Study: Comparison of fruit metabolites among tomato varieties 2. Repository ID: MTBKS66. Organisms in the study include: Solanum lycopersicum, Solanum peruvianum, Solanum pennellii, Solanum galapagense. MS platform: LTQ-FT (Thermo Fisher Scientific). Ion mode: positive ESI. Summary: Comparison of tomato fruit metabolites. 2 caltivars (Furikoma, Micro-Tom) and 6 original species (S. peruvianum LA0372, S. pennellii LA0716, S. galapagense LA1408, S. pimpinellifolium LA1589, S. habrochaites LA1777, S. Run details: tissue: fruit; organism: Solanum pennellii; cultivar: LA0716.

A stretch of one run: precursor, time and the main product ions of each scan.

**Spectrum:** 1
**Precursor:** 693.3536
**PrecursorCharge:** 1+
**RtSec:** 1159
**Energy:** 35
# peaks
531.330 [999]
293.173 [735]
222.169 [256]
676.371 [179]
513.391 [137]
220.008 [130]
529.260 [129]
291.174 [113]
455.311 [93]
457.234 [69]
675.329 [63]
511.266 [60]
472.344 [46]
474.427 [38]
$$$$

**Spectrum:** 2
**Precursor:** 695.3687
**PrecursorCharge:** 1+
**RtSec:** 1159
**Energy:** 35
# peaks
293.159 [999]
222.180 [699]
531.263 [549]
474.293 [480]
678.372 [462]
457.318 [354]
677.330 [180]
513.323 [156]
533.362 [145]
294.219 [124]
532.348 [106]
236.132 [42]
295.213 [39]
515.469 [37]
223.083 [30]
514.279 [30]
220.159 [26]
679.351 [24]
$$$$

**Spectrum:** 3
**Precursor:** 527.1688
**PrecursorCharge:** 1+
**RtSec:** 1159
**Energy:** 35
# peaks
509.162 [999]
335.186 [933]
173.091 [494]
306.130 [325]
174.174 [283]
317.141 [260]
318.221 [90]
353.164 [45]
498.241 [36]
155.075 [33]
172.205 [31]
$$$$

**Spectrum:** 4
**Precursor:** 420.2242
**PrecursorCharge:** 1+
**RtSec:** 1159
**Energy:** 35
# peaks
258.291 [999]
287.191 [287]
402.380 [287]
408.202 [243]
374.205 [136]
384.768 [126]
404.756 [112]
286.150 [110]
403.171 [104]
411.152 [101]
307.201 [77]
248.151 [73]
342.737 [68]
265.793 [66]
292.317 [64]
367.413 [49]
355.939 [47]
326.344 [42]
212.223 [38]
355.161 [37]
240.128 [37]
358.243 [36]
$$$$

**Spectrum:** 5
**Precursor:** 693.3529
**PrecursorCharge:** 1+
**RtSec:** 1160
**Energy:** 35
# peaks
531.309 [999]
293.202 [838]
222.193 [246]
676.367 [151]
529.289 [141]
513.379 [135]
455.205 [116]
472.405 [107]
220.102 [103]
675.500 [94]
291.265 [76]
511.484 [54]
474.402 [41]
622.308 [33]
457.305 [31]
310.224 [25]
$$$$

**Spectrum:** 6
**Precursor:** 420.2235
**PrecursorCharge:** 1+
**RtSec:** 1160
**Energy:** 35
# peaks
258.135 [999]
402.323 [220]
411.043 [218]
287.141 [124]
397.449 [105]
303.363 [91]
403.050 [76]
396.385 [65]
364.673 [63]
273.203 [62]
374.140 [59]
266.225 [52]
240.092 [41]
286.136 [40]
292.226 [38]
376.156 [35]
358.277 [32]
401.229 [31]
351.987 [29]
413.663 [25]
324.330 [23]
230.169 [23]
$$$$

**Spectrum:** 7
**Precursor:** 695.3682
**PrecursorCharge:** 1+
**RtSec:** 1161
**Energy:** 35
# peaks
293.208 [999]
222.103 [731]
531.288 [529]
474.285 [480]
678.321 [387]
457.302 [281]
677.325 [201]
513.325 [196]
533.318 [109]
221.224 [82]
294.197 [78]
532.350 [70]
223.157 [37]
236.208 [35]
$$$$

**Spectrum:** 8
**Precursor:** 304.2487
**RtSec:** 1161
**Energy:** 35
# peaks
286.242 [999]
268.175 [27]
$$$$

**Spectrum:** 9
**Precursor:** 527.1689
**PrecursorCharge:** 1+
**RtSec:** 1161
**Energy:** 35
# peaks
509.198 [999]
335.133 [819]
173.089 [454]
306.071 [279]
317.118 [252]
174.178 [239]
318.127 [74]
498.203 [56]
353.100 [50]
172.068 [32]
155.119 [29]
510.285 [21]
$$$$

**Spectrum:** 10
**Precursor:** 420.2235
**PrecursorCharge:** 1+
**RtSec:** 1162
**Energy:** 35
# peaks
258.158 [999]
240.127 [41]
402.219 [26]
403.076 [24]
$$$$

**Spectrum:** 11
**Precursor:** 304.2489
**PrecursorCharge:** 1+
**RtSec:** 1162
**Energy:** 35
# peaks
286.305 [999]
268.318 [24]
$$$$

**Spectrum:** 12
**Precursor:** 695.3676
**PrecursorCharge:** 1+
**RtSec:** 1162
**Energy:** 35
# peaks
293.205 [999]
222.141 [686]
474.240 [474]
531.302 [473]
678.354 [428]
457.216 [357]
677.471 [271]
513.322 [197]
221.220 [99]
294.301 [76]
532.327 [69]
530.517 [61]
533.326 [42]
236.164 [41]
624.395 [33]
679.446 [30]
223.255 [30]
475.298 [29]
$$$$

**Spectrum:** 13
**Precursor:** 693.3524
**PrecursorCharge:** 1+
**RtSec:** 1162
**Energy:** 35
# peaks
531.229 [999]
293.287 [829]
622.250 [709]
529.283 [648]
676.301 [413]
511.364 [294]
222.129 [281]
675.333 [188]
455.322 [128]
472.291 [109]
291.259 [104]
513.363 [103]
458.286 [103]
220.157 [93]
441.239 [59]
512.484 [45]
383.338 [44]
440.217 [40]
618.332 [39]
532.295 [39]
384.307 [38]
474.257 [37]
$$$$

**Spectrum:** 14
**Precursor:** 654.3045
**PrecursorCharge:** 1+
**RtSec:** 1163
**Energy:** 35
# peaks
473.231 [999]
402.258 [472]
474.277 [303]
637.250 [247]
636.284 [240]
222.152 [231]
433.297 [99]
416.237 [53]
251.084 [41]
265.211 [29]
221.280 [24]
490.419 [23]
624.156 [21]
$$$$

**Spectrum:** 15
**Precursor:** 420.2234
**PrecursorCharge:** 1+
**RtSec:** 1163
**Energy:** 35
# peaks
258.190 [999]
240.205 [37]
402.312 [23]
$$$$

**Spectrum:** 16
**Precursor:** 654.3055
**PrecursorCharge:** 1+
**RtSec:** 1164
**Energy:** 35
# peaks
473.232 [999]
402.172 [508]
474.261 [315]
636.291 [286]
637.297 [228]
222.222 [199]
433.253 [151]
251.225 [43]
416.177 [42]
265.163 [25]
490.321 [25]
624.010 [23]
236.231 [23]
337.132 [22]
$$$$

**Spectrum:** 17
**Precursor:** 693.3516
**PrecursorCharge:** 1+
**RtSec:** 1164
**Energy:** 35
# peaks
529.274 [999]
622.260 [985]
531.233 [674]
676.280 [574]
293.227 [534]
511.355 [447]
222.147 [214]
675.322 [162]
458.302 [156]
441.281 [136]
383.262 [104]
472.399 [97]
623.360 [91]
455.280 [87]
220.244 [80]
513.275 [73]
440.222 [72]
291.187 [71]
512.437 [60]
221.241 [54]
618.328 [53]
384.219 [51]
$$$$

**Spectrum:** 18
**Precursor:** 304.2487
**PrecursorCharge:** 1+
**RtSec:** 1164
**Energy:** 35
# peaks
286.279 [999]
268.257 [39]
224.301 [38]
$$$$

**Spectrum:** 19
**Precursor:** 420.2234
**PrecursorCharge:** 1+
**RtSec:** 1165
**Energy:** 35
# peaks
258.110 [999]
240.207 [40]
402.344 [26]
$$$$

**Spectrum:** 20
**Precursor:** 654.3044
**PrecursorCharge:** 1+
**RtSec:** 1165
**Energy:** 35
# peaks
473.209 [999]
402.209 [525]
636.309 [277]
474.276 [247]
222.099 [229]
637.311 [168]
433.259 [111]
416.242 [58]
623.737 [55]
251.200 [37]
337.173 [25]
221.134 [23]
236.201 [23]
$$$$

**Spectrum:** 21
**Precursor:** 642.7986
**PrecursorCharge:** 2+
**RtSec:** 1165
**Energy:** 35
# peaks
625.333 [999]
496.320 [864]
383.129 [426]
397.274 [365]
624.120 [327]
430.292 [327]
614.174 [271]
495.715 [243]
429.323 [191]
615.213 [157]
284.219 [148]
355.160 [140]
477.990 [137]
566.913 [117]
468.203 [111]
431.221 [109]
583.475 [109]
449.191 [107]
512.030 [107]
359.177 [106]
260.267 [99]
471.310 [95]
$$$$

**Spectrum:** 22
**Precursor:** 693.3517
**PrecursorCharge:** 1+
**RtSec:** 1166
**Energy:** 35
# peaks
529.312 [999]
622.309 [900]
531.324 [487]
293.274 [477]
676.359 [432]
511.316 [385]
222.186 [220]
675.388 [148]
472.272 [133]
458.363 [114]
441.284 [101]
383.236 [84]
623.402 [70]
455.260 [70]
291.237 [68]
220.121 [64]
440.239 [58]
513.434 [48]
512.313 [42]
221.264 [42]
384.269 [36]
413.307 [34]
$$$$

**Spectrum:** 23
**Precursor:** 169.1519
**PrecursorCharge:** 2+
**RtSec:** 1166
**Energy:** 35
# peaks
137.170 [999]
109.129 [777]
148.014 [495]
154.087 [421]
141.126 [416]
143.121 [287]
155.025 [278]
254.821 [244]
124.992 [227]
111.099 [206]
123.186 [196]
84.122 [179]
121.200 [167]
187.160 [163]
106.766 [161]
145.686 [150]
151.326 [147]
113.175 [136]
67.012 [131]
81.102 [128]
148.969 [120]
139.029 [117]
$$$$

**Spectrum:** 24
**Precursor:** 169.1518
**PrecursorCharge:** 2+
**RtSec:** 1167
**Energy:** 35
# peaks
151.079 [999]
123.214 [847]
109.194 [398]
81.177 [278]
141.203 [246]
127.972 [203]
137.072 [194]
126.958 [193]
93.286 [169]
107.099 [125]
125.192 [125]
133.127 [122]
111.203 [115]
149.186 [110]
153.970 [90]
85.989 [83]
161.352 [81]
213.997 [79]
105.120 [76]
95.095 [63]
83.157 [53]
57.042 [47]
$$$$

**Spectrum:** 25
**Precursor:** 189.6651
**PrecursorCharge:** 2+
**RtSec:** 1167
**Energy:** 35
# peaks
171.121 [999]
147.220 [320]
143.213 [164]
172.211 [161]
159.239 [135]
145.102 [130]
161.178 [108]
133.102 [71]
174.211 [57]
148.061 [52]
180.766 [47]
156.240 [46]
160.283 [43]
144.027 [41]
119.087 [38]
86.274 [38]
146.290 [36]
157.050 [21]
95.208 [21]
$$$$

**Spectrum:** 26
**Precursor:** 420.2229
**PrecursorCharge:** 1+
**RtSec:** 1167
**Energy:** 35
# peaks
258.167 [999]
345.308 [139]
317.344 [127]
410.989 [109]
402.698 [103]
362.301 [73]
287.178 [59]
240.047 [57]
304.103 [52]
376.208 [47]
388.044 [35]
288.102 [33]
281.691 [32]
331.097 [29]
319.091 [27]
286.092 [26]
406.226 [25]
270.019 [22]
378.994 [22]
$$$$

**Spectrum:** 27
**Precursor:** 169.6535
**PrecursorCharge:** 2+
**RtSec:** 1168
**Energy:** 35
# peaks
161.209 [999]
151.063 [554]
123.098 [300]
129.034 [174]
143.297 [169]
109.103 [168]
155.102 [154]
152.319 [148]
267.213 [118]
107.218 [104]
72.020 [101]
137.013 [95]
81.080 [92]
111.140 [83]
124.142 [83]
114.138 [65]
112.041 [65]
153.148 [62]
138.119 [53]
139.659 [50]
127.006 [47]
95.242 [46]
$$$$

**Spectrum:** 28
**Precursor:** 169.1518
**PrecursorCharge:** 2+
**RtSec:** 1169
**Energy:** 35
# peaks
151.082 [999]
123.209 [595]
161.316 [302]
81.189 [247]
137.162 [241]
109.126 [183]
133.368 [151]
67.125 [147]
149.570 [142]
127.122 [137]
140.695 [134]
79.329 [134]
111.080 [118]
125.295 [96]
86.052 [93]
152.092 [93]
154.316 [92]
128.003 [64]
141.902 [63]
71.263 [60]
235.064 [59]
121.138 [43]
$$$$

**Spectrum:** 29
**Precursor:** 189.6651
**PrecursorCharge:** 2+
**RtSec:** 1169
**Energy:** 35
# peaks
171.154 [999]
147.015 [268]
143.207 [140]
145.199 [139]
161.307 [133]
159.130 [93]
172.047 [91]
119.084 [77]
133.202 [60]
173.152 [40]
148.036 [38]
173.987 [38]
127.200 [34]
100.295 [26]
105.131 [24]
162.160 [24]
129.136 [23]
135.106 [23]
160.567 [21]
$$$$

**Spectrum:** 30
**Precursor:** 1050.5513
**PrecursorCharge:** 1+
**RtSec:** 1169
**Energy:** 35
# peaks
1032.472 [999]
414.350 [55]
576.439 [35]
432.432 [25]
$$$$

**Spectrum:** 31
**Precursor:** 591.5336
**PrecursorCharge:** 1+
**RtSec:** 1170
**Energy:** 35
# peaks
574.380 [999]
573.388 [990]
363.662 [465]
430.453 [457]
255.148 [198]
527.154 [171]
575.197 [163]
465.114 [140]
436.976 [138]
581.852 [130]
545.223 [121]
399.031 [117]
429.218 [112]
437.662 [112]
387.202 [108]
382.905 [104]
273.230 [98]
524.704 [97]
376.361 [92]
501.145 [86]
335.095 [82]
514.070 [79]
$$$$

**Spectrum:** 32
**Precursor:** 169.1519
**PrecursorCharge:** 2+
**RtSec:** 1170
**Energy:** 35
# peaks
150.979 [999]
109.213 [733]
127.027 [591]
123.204 [353]
99.277 [195]
69.263 [176]
160.115 [148]
152.017 [137]
97.159 [132]
140.974 [119]
81.126 [118]
72.025 [97]
91.259 [90]
113.171 [85]
67.030 [77]
139.014 [71]
95.179 [65]
79.137 [58]
107.397 [56]
125.081 [46]
111.033 [44]
110.342 [42]
$$$$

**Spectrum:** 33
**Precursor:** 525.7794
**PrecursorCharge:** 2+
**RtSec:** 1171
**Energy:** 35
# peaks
489.421 [999]
222.390 [823]
498.261 [567]
507.285 [473]
871.383 [451]
626.416 [351]
330.338 [294]
223.287 [280]
475.530 [238]
517.995 [201]
325.303 [182]
333.182 [169]
371.096 [159]
398.476 [140]
508.348 [140]
364.487 [136]
280.871 [135]
269.562 [130]
303.273 [128]
490.239 [126]
408.278 [117]
465.322 [95]
$$$$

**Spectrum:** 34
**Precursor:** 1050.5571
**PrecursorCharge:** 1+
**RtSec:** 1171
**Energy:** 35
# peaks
1032.456 [999]
414.407 [67]
576.520 [38]
432.341 [29]
594.376 [21]
$$$$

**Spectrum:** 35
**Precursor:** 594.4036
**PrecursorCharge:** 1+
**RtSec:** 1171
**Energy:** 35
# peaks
576.426 [999]
577.256 [113]
435.230 [44]
$$$$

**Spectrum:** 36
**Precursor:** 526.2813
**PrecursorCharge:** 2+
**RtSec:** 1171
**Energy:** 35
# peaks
507.486 [999]
517.055 [311]
508.499 [297]
887.286 [279]
483.227 [260]
867.354 [198]
364.825 [193]
489.644 [182]
456.102 [159]
372.777 [142]
457.366 [102]
251.186 [100]
465.207 [98]
383.867 [95]
350.412 [92]
479.299 [90]
453.459 [83]
150.074 [76]
240.304 [75]
295.000 [74]
445.885 [72]
351.329 [71]
$$$$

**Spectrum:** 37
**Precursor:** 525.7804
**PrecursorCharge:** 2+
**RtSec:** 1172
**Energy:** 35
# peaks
507.460 [999]
439.184 [792]
476.440 [437]
426.690 [426]
448.285 [403]
461.086 [393]
411.948 [384]
223.298 [371]
444.747 [318]
342.392 [317]
505.056 [311]
824.393 [310]
809.580 [308]
485.272 [306]
393.071 [280]
423.150 [251]
454.343 [248]
538.528 [245]
481.690 [239]
468.678 [234]
329.294 [230]
455.229 [230]
$$$$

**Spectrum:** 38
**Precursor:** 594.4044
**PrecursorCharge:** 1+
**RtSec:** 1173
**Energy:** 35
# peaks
576.437 [999]
577.271 [119]
435.195 [42]
$$$$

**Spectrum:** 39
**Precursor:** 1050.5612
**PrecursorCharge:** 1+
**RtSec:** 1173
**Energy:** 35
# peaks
1032.485 [999]
414.391 [67]
576.395 [31]
432.477 [29]
594.323 [22]
$$$$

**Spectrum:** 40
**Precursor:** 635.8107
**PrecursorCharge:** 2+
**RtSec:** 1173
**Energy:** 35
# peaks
576.499 [999]
618.299 [955]
397.301 [804]
603.143 [731]
221.130 [635]
536.196 [622]
384.333 [602]
619.330 [597]
617.246 [582]
415.243 [564]
554.539 [492]
423.326 [420]
575.332 [396]
472.396 [390]
545.182 [381]
564.407 [348]
471.492 [338]
473.646 [333]
474.346 [280]
565.305 [270]
609.375 [244]
222.190 [242]
$$$$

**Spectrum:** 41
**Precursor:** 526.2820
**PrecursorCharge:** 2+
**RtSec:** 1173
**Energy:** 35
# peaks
517.086 [999]
941.464 [951]
456.281 [852]
445.883 [790]
412.458 [553]
659.304 [531]
517.867 [452]
507.127 [433]
1023.369 [397]
574.557 [350]
641.264 [326]
479.433 [303]
888.184 [283]
912.528 [283]
437.470 [270]
362.357 [228]
222.257 [216]
565.860 [216]
803.247 [203]
497.852 [201]
873.308 [195]
509.402 [190]
$$$$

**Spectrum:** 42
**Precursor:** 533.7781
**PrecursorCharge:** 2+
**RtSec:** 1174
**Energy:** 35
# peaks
387.146 [999]
592.347 [387]
480.568 [343]
324.193 [226]
456.614 [191]
402.223 [188]
717.799 [177]
488.444 [143]
515.030 [141]
641.093 [140]
522.087 [136]
593.075 [134]
487.806 [125]
341.024 [124]
396.326 [124]
409.410 [124]
452.308 [123]
466.132 [122]
266.075 [117]
516.151 [115]
555.989 [114]
360.145 [111]
$$$$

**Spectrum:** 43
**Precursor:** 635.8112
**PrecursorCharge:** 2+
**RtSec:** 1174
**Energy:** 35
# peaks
536.244 [999]
618.290 [827]
545.426 [756]
617.238 [610]
222.231 [543]
576.431 [517]
221.217 [504]
474.282 [489]
555.098 [420]
619.294 [414]
384.311 [403]
575.389 [363]
536.970 [330]
554.363 [290]
564.396 [238]
521.406 [230]
396.988 [222]
423.269 [217]
565.258 [195]
415.420 [189]
603.350 [184]
620.178 [183]
$$$$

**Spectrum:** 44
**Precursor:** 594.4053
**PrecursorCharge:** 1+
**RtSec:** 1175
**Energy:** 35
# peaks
576.390 [999]
577.284 [75]
435.221 [41]
$$$$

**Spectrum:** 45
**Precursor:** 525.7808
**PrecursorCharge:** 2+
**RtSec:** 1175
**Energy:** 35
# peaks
507.148 [999]
941.319 [590]
517.575 [505]
1030.399 [438]
508.429 [417]
695.358 [406]
442.280 [355]
516.084 [354]
429.107 [309]
477.433 [280]
479.183 [242]
337.109 [242]
460.475 [231]
456.014 [226]
489.472 [214]
809.524 [181]
984.674 [176]
334.542 [175]
694.407 [166]
351.105 [166]
467.072 [161]
493.055 [159]
$$$$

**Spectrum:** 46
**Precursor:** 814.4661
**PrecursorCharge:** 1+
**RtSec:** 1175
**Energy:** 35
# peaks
754.411 [999]
574.458 [97]
592.384 [73]
634.335 [48]
652.395 [25]
796.426 [23]
$$$$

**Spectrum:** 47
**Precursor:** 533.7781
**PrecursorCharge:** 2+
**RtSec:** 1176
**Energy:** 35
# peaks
387.286 [999]
515.214 [576]
497.921 [489]
592.358 [460]
466.305 [412]
386.510 [306]
467.678 [190]
668.900 [178]
516.355 [172]
488.328 [171]
352.947 [171]
317.249 [165]
430.018 [150]
359.142 [147]
341.033 [136]
421.838 [135]
312.387 [127]
294.964 [124]
459.369 [122]
489.347 [117]
1037.426 [97]
680.208 [97]
$$$$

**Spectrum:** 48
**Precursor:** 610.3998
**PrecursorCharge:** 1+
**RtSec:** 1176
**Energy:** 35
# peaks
398.271 [999]
449.194 [999]
397.250 [469]
448.199 [468]
578.222 [421]
195.226 [158]
366.281 [124]
369.163 [117]
592.427 [107]
437.185 [93]
436.292 [81]
236.171 [75]
368.195 [70]
365.368 [70]
196.190 [65]
237.217 [47]
450.242 [43]
593.316 [41]
435.272 [32]
414.273 [26]
381.261 [25]
174.125 [24]
$$$$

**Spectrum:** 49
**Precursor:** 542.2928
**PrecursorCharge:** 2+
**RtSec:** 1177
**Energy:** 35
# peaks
737.819 [999]
523.964 [867]
736.828 [528]
532.812 [398]
476.844 [307]
460.980 [298]
836.283 [271]
466.702 [218]
526.439 [216]
933.459 [204]
738.788 [198]
809.446 [193]
488.338 [184]
516.869 [159]
461.694 [152]
476.154 [150]
595.340 [149]
730.812 [149]
489.435 [146]
655.315 [140]
874.372 [140]
454.287 [129]
$$$$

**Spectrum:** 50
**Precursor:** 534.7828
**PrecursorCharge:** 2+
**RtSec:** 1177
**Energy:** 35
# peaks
387.208 [999]
516.191 [143]
517.282 [90]
284.141 [37]
308.208 [36]
372.191 [34]
388.178 [31]
341.210 [30]
1030.439 [30]
468.804 [29]
369.162 [28]
525.613 [28]
502.641 [26]
511.214 [25]
520.381 [22]
479.863 [22]
$$$$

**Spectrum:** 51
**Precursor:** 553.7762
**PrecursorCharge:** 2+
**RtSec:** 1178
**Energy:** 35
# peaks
690.475 [999]
632.070 [726]
541.901 [417]
621.938 [278]
575.206 [226]
481.372 [219]
451.762 [210]
668.643 [199]
747.062 [195]
425.776 [176]
681.695 [162]
676.402 [153]
487.758 [135]
701.527 [131]
677.031 [122]
535.242 [121]
547.486 [117]
583.389 [116]
532.030 [115]
498.589 [114]
733.031 [111]
622.721 [104]
$$$$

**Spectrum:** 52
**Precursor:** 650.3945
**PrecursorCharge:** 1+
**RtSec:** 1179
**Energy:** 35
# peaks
590.321 [999]
632.200 [982]
572.343 [304]
603.224 [121]
561.256 [83]
555.217 [37]
398.278 [35]
435.391 [35]
255.292 [29]
$$$$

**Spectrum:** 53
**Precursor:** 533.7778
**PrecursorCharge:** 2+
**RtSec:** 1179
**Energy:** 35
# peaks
387.185 [999]
515.255 [520]
452.300 [429]
1028.556 [419]
480.230 [357]
369.563 [320]
341.038 [318]
927.531 [317]
467.584 [302]
430.015 [299]
503.371 [297]
360.096 [286]
1029.539 [267]
525.111 [262]
517.331 [257]
459.375 [255]
488.256 [241]
371.154 [234]
1011.230 [224]
1037.336 [218]
502.203 [209]
426.878 [196]
$$$$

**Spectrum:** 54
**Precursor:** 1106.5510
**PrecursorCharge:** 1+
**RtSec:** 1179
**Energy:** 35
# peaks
1088.453 [999]
1046.373 [249]
603.234 [35]
441.309 [33]
428.459 [30]
590.424 [29]
1070.397 [21]
$$$$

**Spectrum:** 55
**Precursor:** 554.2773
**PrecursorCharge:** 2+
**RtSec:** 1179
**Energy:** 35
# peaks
690.708 [999]
548.064 [652]
392.427 [539]
632.224 [477]
529.683 [403]
451.540 [328]
426.289 [300]
701.857 [287]
524.567 [261]
538.867 [243]
575.563 [237]
676.645 [232]
691.629 [227]
542.117 [223]
682.233 [213]
510.502 [212]
542.783 [203]
378.138 [202]
472.711 [201]
511.249 [185]
733.418 [181]
622.485 [179]
$$$$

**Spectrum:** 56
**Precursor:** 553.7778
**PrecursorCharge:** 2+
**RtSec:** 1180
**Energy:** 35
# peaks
631.883 [999]
747.063 [969]
690.216 [915]
541.585 [740]
690.925 [597]
575.378 [581]
733.194 [448]
701.974 [433]
392.397 [424]
676.689 [417]
533.563 [409]
457.276 [375]
406.955 [374]
518.368 [360]
528.532 [358]
461.130 [346]
538.683 [343]
486.668 [332]
426.588 [312]
535.157 [262]
508.221 [255]
451.114 [248]
$$$$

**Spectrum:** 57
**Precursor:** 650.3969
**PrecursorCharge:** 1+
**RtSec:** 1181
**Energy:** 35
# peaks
590.309 [999]
632.266 [602]
572.339 [247]
561.381 [107]
603.209 [76]
631.624 [46]
435.200 [39]
255.266 [26]
$$$$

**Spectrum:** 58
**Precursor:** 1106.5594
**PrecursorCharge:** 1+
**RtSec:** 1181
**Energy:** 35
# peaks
1088.456 [999]
1046.326 [313]
441.252 [56]
603.127 [36]
428.277 [31]
1070.503 [24]
$$$$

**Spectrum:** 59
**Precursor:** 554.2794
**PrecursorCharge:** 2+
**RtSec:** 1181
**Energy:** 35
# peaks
691.055 [999]
536.418 [651]
538.801 [521]
333.217 [465]
677.109 [424]
575.947 [412]
392.340 [344]
542.284 [337]
649.168 [316]
508.307 [299]
498.669 [280]
397.705 [278]
486.791 [262]
530.642 [251]
545.036 [235]
520.308 [225]
623.275 [225]
547.755 [214]
482.237 [210]
504.412 [188]
468.296 [183]
702.042 [173]
$$$$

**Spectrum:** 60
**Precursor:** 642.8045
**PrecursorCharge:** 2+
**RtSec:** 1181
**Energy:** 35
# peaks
480.118 [999]
479.113 [328]
430.350 [268]
429.206 [156]
481.211 [145]
625.401 [126]
318.178 [88]
624.333 [86]
449.318 [76]
317.116 [68]
448.268 [67]
195.011 [67]
614.172 [64]
610.167 [62]
478.366 [48]
598.165 [48]
431.622 [44]
469.459 [35]
413.968 [30]
583.369 [21]
293.362 [20]
$$$$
